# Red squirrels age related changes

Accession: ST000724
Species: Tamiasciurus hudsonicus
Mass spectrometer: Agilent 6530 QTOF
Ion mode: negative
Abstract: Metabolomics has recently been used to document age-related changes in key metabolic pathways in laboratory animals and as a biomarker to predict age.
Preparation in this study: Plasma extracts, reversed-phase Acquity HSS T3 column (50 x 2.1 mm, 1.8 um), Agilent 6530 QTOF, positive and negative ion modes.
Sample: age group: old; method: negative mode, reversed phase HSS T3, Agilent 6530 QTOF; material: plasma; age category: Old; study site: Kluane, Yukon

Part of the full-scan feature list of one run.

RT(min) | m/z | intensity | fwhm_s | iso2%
17.54 | 194.082 | 5.4e4 | 6 | 1
17.58 | 293.175 | 1.7e4 | 5 | -
17.63 | 469.227 | 1.2e4 | 13 | 11
17.94 | 594.306 | 2.0e4 | 5 | -
18.04 | 541.336 | 1.5e4 | 5 | -
18.09 | 594.305 | 1.9e4 | 4 | -
18.15 | 496.274 | 8.4e3 | 9 | -
18.26 | 285.126 | 8.7e3 | 19 | -
18.32 | 498.290 | 2.3e4 | 8 | 9
18.55 | 582.272 | 2.8e4 | 11 | 14
18.56 | 514.286 | 7.5e5 | 9 | 9
18.59 | 435.203 | 9.7e4 | 5 | 5
18.69 | 215.165 | 9.1e3 | 5 | -
18.78 | 345.192 | 1.1e4 | 6 | -
19.08 | 541.339 | 3.1e4 | 4 | 7
19.08 | 531.310 | 9.7e3 | 4 | 34
19.30 | 371.208 | 1.0e4 | 4 | 6
19.37 | 471.243 | 1.1e4 | 16 | 12
19.40 | 416.302 | 1.2e4 | 5 | 5
19.43 | 437.219 | 1.2e5 | 5 | 5
19.43 | 505.206 | 8.7e3 | 5 | 9
19.57 | 556.325 | 9.0e3 | 5 | 5
19.65 | 309.207 | 8.5e3 | 10 | -
19.69 | 525.344 | 1.2e5 | 4 | 6
19.69 | 515.315 | 2.9e4 | 5 | 38
19.81 | 411.203 | 1.4e4 | 5 | 6
19.96 | 483.242 | 1.2e4 | 14 | -
19.99 | 580.326 | 9.1e3 | 4 | 7
20.02 | 347.208 | 7.2e4 | 5 | 4
20.02 | 827.554 | 1.2e4 | 4 | 15
20.03 | 525.345 | 7.5e5 | 5 | 6
20.03 | 515.316 | 1.5e5 | 5 | 35
20.03 | 995.662 | 4.6e4 | 4 | 53
20.09 | 501.320 | 9.1e3 | 5 | 8
20.14 | 309.207 | 4.1e4 | 4 | -
20.19 | 498.290 | 1.3e5 | 10 | 10
20.25 | 311.223 | 2.5e4 | 5 | -
20.35 | 611.380 | 8.8e3 | 5 | 9
20.41 | 385.223 | 4.5e4 | 5 | 4
20.51 | 809.433 | 2.5e4 | 5 | 13
